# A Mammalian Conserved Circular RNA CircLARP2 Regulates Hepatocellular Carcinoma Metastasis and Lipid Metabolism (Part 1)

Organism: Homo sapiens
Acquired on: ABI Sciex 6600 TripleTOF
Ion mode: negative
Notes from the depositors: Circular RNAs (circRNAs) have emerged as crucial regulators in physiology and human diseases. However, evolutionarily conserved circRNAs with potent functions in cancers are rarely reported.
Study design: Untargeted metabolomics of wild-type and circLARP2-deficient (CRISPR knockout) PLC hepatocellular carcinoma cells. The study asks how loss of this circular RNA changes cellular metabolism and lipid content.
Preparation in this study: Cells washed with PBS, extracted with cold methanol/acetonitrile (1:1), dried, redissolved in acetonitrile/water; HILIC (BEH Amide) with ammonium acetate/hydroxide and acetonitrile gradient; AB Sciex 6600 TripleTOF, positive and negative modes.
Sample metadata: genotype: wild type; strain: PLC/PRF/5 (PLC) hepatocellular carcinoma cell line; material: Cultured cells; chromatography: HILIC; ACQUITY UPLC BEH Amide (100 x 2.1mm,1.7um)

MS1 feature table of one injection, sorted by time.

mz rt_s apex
788.5264 572 5.9e7
786.5320 574 7.2e6
878.5950 574 6.4e6
810.5317 574 2.4e6
662.4793 574 2.0e6
834.5687 576 6.2e7
764.5489 576 1.1e7
746.5160 576 7.5e6
580.4966 576 5.6e6
774.5455 576 4.6e6
1592.1329 576 2.1e6
689.5626 578 8.6e6
1507.1504 578 2.1e6
870.5506 578 1.7e6
773.5369 578 1.6e6
749.5841 579 4.7e7
873.5531 579 6.3e6
836.5434 579 3.5e6
1502.1307 579 1.5e6
744.5667 580 3.5e7
698.5602 580 9.7e6
860.5842 581 2.5e7
800.5630 581 1.6e6
864.5794 582 1.9e6
908.6355 582 1.7e6
1586.1429 582 1.6e6
688.4949 584 6.4e7
768.5580 584 5.2e6
814.5651 584 2.2e6
708.5001 584 1.6e6
828.5792 585 7.4e7
861.5521 585 1.1e7
738.5108 587 7.8e7
674.5156 587 3.3e6
734.5375 588 2.7e7
836.5841 589 3.3e7
761.5852 589 8.8e6
701.5630 589 1.5e6
714.5107 590 7.8e7
704.5264 590 1.9e6
840.5794 590 1.8e6
887.5688 591 1.7e7
878.5951 591 4.5e6
911.5687 591 3.0e6
862.5997 592 1.8e7
1175.7802 592 1.6e6
764.5251 592 7.3e7
852.5789 593 6.4e6
904.6117 594 1.5e6
760.5527 595 4.5e7
700.5316 595 4.6e6
810.5685 596 3.9e7
750.5487 596 2.8e6
736.5530 598 1.2e7
1536.1272 598 2.1e6
899.5677 598 1.7e6
676.5311 598 1.6e6
1512.0865 598 1.5e6
790.5638 598 1.3e8
730.5425 598 1.1e7
1492.0800 598 6.5e6
1462.0644 598 1.6e6
746.5161 599 3.5e8
1494.0308 599 7.3e6
814.5036 599 2.6e6
776.5607 599 2.0e6
848.5832 599 1.9e6
1538.1047 599 1.6e6
836.5841 600 2.7e7
1518.0967 601 2.5e6
855.5981 602 4.8e6
1520.0529 602 1.9e6
840.5777 602 1.4e6
568.4967 603 5.1e6
776.5233 603 4.2e6
812.5472 603 2.6e6
696.4996 603 1.9e6
772.5314 604 9.3e7
816.5790 604 5.7e7
740.5268 605 3.0e7
756.5576 605 4.4e6
1490.1007 606 1.4e6
762.5683 607 6.3e7
702.5466 607 6.9e6
746.5813 607 1.5e6
854.5949 608 9.0e6
734.5130 608 1.5e6
812.5844 609 2.9e7
786.5685 610 1.8e7
752.5635 610 2.2e6
752.5267 610 2.1e6
726.5474 610 1.7e6
764.5266 611 2.2e7
788.5838 611 1.9e7
1096.7043 611 2.1e6
838.5998 612 2.7e7
913.5848 612 4.7e6
848.5842 612 2.9e6
646.4840 612 2.4e6
728.5623 612 1.5e6
887.5688 613 7.9e7
955.5567 614 1.6e6
864.6153 615 4.7e6
842.5948 616 3.3e6
878.5951 618 2.5e7
828.5794 618 1.7e7
904.6114 618 4.3e6
702.5112 619 1.7e7
875.5690 619 7.4e6
790.5439 619 2.3e6
768.5548 619 1.6e6
774.5727 619 1.4e6
722.5160 620 2.0e8
672.5002 620 3.9e7
1446.0371 620 4.2e6
790.5028 620 2.7e6
862.6002 620 2.5e6
824.5843 620 1.7e6
1396.0213 620 1.6e6
750.5695 620 1.5e6
1472.0522 622 2.7e6
790.5920 622 1.5e6
766.5420 623 6.2e6
748.5309 624 1.2e8
760.5288 624 9.4e6
880.6081 624 6.9e6
752.5260 624 6.3e6
836.5843 624 4.6e6
850.6002 624 1.7e6
1456.0794 624 1.6e6
728.5268 625 1.5e7
698.5158 625 1.4e7
814.5987 625 4.6e6
1482.0951 625 3.3e6
778.5637 626 1.1e8
775.6003 626 3.5e7
863.5680 626 1.2e7
718.5423 626 9.4e6
1512.1254 626 1.4e6
774.5451 627 8.9e6
715.5788 627 5.5e6
1538.1415 628 5.0e6
906.6270 628 3.1e6
1508.1115 628 2.9e6
901.5838 628 2.5e6
934.6523 628 1.9e6
1535.1795 628 1.8e6
872.5682 630 3.0e6
804.5793 632 1.1e9
744.5578 632 9.6e7
1564.1584 632 8.7e7
750.5716 632 1.4e6
805.0099 633 4.5e6
805.1841 633 1.6e6
1590.1741 635 2.8e7
760.5321 635 7.4e6
1548.1289 636 1.4e6
1550.1232 637 4.6e6
854.5944 637 1.2e7
790.5425 638 9.1e7
1576.1383 638 5.5e6
1575.1473 638 1.4e6
830.5949 639 4.3e8
770.5735 639 3.0e7
788.5482 639 2.5e7
1616.1893 639 1.3e7
880.6112 639 7.2e6
831.0359 639 1.9e6
740.5265 640 5.8e6
816.5587 640 3.7e6
814.5995 640 3.2e6
776.5525 640 2.4e6
710.5156 640 2.1e6
915.6009 640 1.5e6
1368.1091 641 1.5e6
582.5124 642 7.0e7
536.5066 642 1.2e7
776.5852 642 8.2e6
775.5512 643 8.9e6
898.5837 643 2.4e6
774.5467 644 1.1e7
736.5317 644 7.3e6
766.5421 645 1.0e7
802.6012 645 2.9e6
762.5446 646 3.3e6
748.5315 647 3.1e7
862.6000 647 2.0e7
792.5805 647 1.9e7
732.5580 647 1.6e6
690.5106 648 6.4e6
800.5603 648 2.1e6
839.6032 648 1.8e6
856.6105 649 1.6e7
812.5844 649 6.5e6
814.5624 649 1.4e6
889.5844 650 2.0e7
724.5315 651 1.4e7
840.6147 651 3.8e6
754.5416 651 1.7e6
1502.1223 652 2.4e6
608.5286 652 2.2e6
772.5979 653 3.2e6
1476.1056 653 1.6e6
777.6187 653 1.5e6
1434.0591 654 9.8e6
784.5139 654 4.4e6
716.5266 655 3.5e8
1490.1227 655 1.8e6
716.1768 655 1.6e6
686.5159 655 9.2e6
1460.0748 657 5.8e6
736.5322 657 5.7e6
1484.0757 657 4.9e6
864.6155 657 8.2e6
766.5421 658 1.6e8
1510.0907 658 5.4e6
1534.0886 658 2.0e6
742.5424 659 2.7e8
792.5562 659 2.2e7
1486.0885 659 5.8e6
712.5316 659 3.2e6
915.6014 659 1.8e6
762.5690 660 5.6e7
1464.8998 661 1.1e7
702.5475 661 6.0e6
810.5296 661 2.4e6
1438.8844 664 3.9e6
858.6180 664 2.2e6
788.5843 665 1.9e8
728.5630 665 1.7e7
1532.1694 665 3.9e6
856.5709 665 1.4e6
1261.8199 666 3.8e6
838.6000 667 1.2e7
866.6308 667 5.5e6
581.5284 667 2.8e6
1562.1819 667 1.8e6
882.6271 667 1.8e6
818.5950 668 5.3e7
584.5283 668 8.0e6
758.5735 668 3.7e6
1518.1310 668 2.2e6
814.6001 669 4.2e7
754.5790 669 3.3e6
1534.1829 669 2.1e6
774.5475 670 1.2e8
764.5843 670 5.3e7
844.6106 670 2.3e7
704.5626 670 5.2e6
800.5628 670 2.3e6
1235.8040 670 1.6e6
784.5900 670 1.4e6
842.5352 670 1.4e6
750.5473 672 1.1e7
724.5318 673 2.1e7
1510.1848 673 1.6e6
790.5998 675 2.1e8
730.5783 675 1.8e7
1536.1998 675 5.9e6
754.5421 675 2.5e6
858.5861 676 3.1e6
776.5614 678 2.0e7
816.6154 679 4.7e7
840.6156 679 8.4e6
596.5282 679 2.4e6
1562.2158 679 2.0e6
1150.7513 679 2.0e6
780.5580 679 2.0e6
866.6313 680 4.1e6
756.5938 680 3.7e6
802.5770 681 4.0e6
792.5583 683 9.5e6
870.6271 683 1.7e6
674.5157 684 1.7e7
768.5580 685 1.7e7
1176.7676 686 2.3e6
856.6106 687 5.8e6
768.5192 687 5.3e6
730.5422 688 2.9e7
803.6047 688 1.8e6
700.8721 688 1.4e6
700.5316 689 2.9e8
1402.0691 689 9.2e6
1432.0799 689 1.9e6
738.5476 689 1.4e6
756.5580 690 8.2e6
1452.0847 690 3.9e6
750.5472 691 7.4e7
1428.0852 691 3.9e6
1478.1006 691 2.2e6
780.5585 691 1.8e6
776.5621 692 2.4e7
778.6009 692 3.6e6
818.5350 692 1.4e6
908.6425 692 1.4e6
726.5473 693 9.4e7
794.5347 694 2.2e6
804.6155 694 2.1e6
1452.9006 695 1.9e6
988.6989 695 1.8e6
1488.1409 695 1.4e6
746.5733 695 1.4e6
806.5948 696 1.7e7
829.6480 697 2.1e7
840.6149 697 3.0e6
769.6250 697 2.7e6
1514.1567 697 1.6e6
962.6813 697 1.4e6
917.6167 698 1.9e6
803.6345 699 1.2e7
802.6008 699 6.9e6
743.6104 699 1.8e6
900.5982 700 4.1e6
1620.2209 701 8.2e6
1646.2368 701 3.9e6
832.6107 702 2.6e8
858.6262 702 6.9e7
772.5893 702 1.7e7
798.6056 702 4.0e6
901.6022 703 2.2e6
1643.2771 704 1.6e6
1014.7131 704 1.6e6
855.6630 705 3.6e7
794.5739 706 4.5e6
795.6416 706 4.0e6
816.5791 706 1.8e6
768.5580 708 3.0e7
829.6483 708 1.5e7
738.5478 708 2.0e6
769.6208 708 1.9e6
836.5456 709 1.5e6
842.6321 710 2.0e6
842.5939 710 1.5e6
804.6165 711 5.8e6
802.5775 711 5.2e6
1164.7675 711 2.9e6
820.5884 711 2.4e6
764.5611 712 1.5e6
756.5581 713 3.5e6
926.6150 713 1.4e6
610.5440 715 2.3e7
564.5384 715 3.8e6
890.6322 715 3.0e6
776.5633 716 8.6e6
884.6425 716 5.3e6
718.5425 716 5.2e6
600.5155 716 1.9e6
820.6098 716 1.7e6
840.6156 718 2.1e6
688.5311 718 1.5e6
812.5458 720 7.6e6
752.5626 720 6.7e6
826.6456 721 2.3e6
744.5581 722 2.8e8
770.5734 722 2.6e7
1490.1218 722 1.0e7
820.5874 722 2.9e6
831.6681 722 1.8e6
1516.1373 722 1.7e6
1381.8624 723 6.4e6
782.5733 723 2.2e6
714.5473 724 1.4e7
800.6285 724 1.9e6
1466.9153 725 2.3e7
794.5738 725 3.1e6
805.6491 725 2.0e6
1335.8563 725 1.6e6
892.6473 726 3.8e6
1355.8467 726 2.3e6
1002.7137 728 2.4e6
806.6532 728 1.4e6
790.6004 729 7.4e6
852.6603 729 4.6e6
778.5787 729 4.3e6
1255.7764 729 2.6e6
843.6642 730 2.8e7
1263.8355 730 9.4e6
783.6420 730 3.2e6
911.6530 730 2.1e6
842.6317 732 3.9e6
826.6450 732 2.2e6
875.6900 732 1.6e6
740.5632 733 3.4e6
818.6566 733 1.4e6
872.6422 733 3.1e6
816.6159 735 4.0e7
756.5942 735 3.2e6
884.6030 735 2.4e6
796.5895 735 2.0e6
846.6267 736 6.0e6
802.5789 737 7.5e6
1219.8093 737 6.6e6
1173.8041 737 2.9e6
1052.6967 739 2.6e6
732.5940 739 1.7e6
792.6156 740 1.8e7
752.5630 740 1.0e7
609.5599 740 4.6e6
612.5596 740 2.3e6
1193.7935 740 2.0e6
